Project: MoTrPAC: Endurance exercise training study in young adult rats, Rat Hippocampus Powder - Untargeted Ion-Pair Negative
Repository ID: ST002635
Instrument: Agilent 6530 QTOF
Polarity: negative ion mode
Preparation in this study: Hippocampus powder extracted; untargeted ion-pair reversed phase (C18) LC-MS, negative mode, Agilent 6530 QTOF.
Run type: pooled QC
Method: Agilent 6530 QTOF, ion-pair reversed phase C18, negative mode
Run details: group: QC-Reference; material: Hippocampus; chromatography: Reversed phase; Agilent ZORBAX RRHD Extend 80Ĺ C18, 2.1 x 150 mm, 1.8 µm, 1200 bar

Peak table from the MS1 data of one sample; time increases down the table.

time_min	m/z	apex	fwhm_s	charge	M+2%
17.23	957.549	1.2e3	10	-	-
17.23	590.445	1.2e3	6	-	-
17.23	974.567	1.0e3	31	-	-
17.23	863.631	9.3e2	11	-	-
17.23	1013.515	9.0e2	27	-	-
17.23	946.573	7.4e2	13	-	-
17.23	586.350	6.1e2	10	-	-
17.23	837.563	5.8e2	6	-	-
17.24	1062.021	1.8e3	6	-	-
17.24	744.613	1.6e3	10	-	-
17.24	776.569	1.1e3	9	-	-
17.24	832.565	9.9e2	35	-	-
17.24	706.379	9.8e2	9	-	-
17.24	930.537	8.3e2	10	-	-
17.24	791.362	6.5e2	6	-	-
17.26	850.641	9.6e2	30	-	-
17.26	749.555	9.2e2	33	-	-
17.26	786.531	9.0e2	14	-	-
17.26	1021.499	7.3e2	17	-	-
17.26	992.529	6.9e2	13	-	-
17.26	910.995	6.2e2	8	-	-
17.28	783.565	1.1e3	11	-	-
17.28	966.606	7.4e2	19	-	-
17.28	1014.511	6.1e2	6	-	-
17.29	834.648	1.1e3	11	-	-
17.29	816.512	8.6e2	29	-	-
17.29	904.573	8.5e2	11	-	-
17.29	496.310	8.0e2	10	-	-
17.29	924.579	6.9e2	16	-	-
17.29	968.623	6.6e2	9	-	-
17.31	774.586	1.6e3	44	-	-
17.31	373.311	1.4e3	8	-	-
17.31	863.604	1.3e3	5	-	-
17.31	472.347	9.8e2	9	-	-
17.31	1050.480	9.4e2	48	-	-
17.31	725.665	9.2e2	15	-	-
17.31	779.574	9.0e2	14	-	-
17.31	963.549	8.4e2	8	-	-
17.31	580.117	7.7e2	14	-	-
17.31	141.017	7.6e2	9	-	-
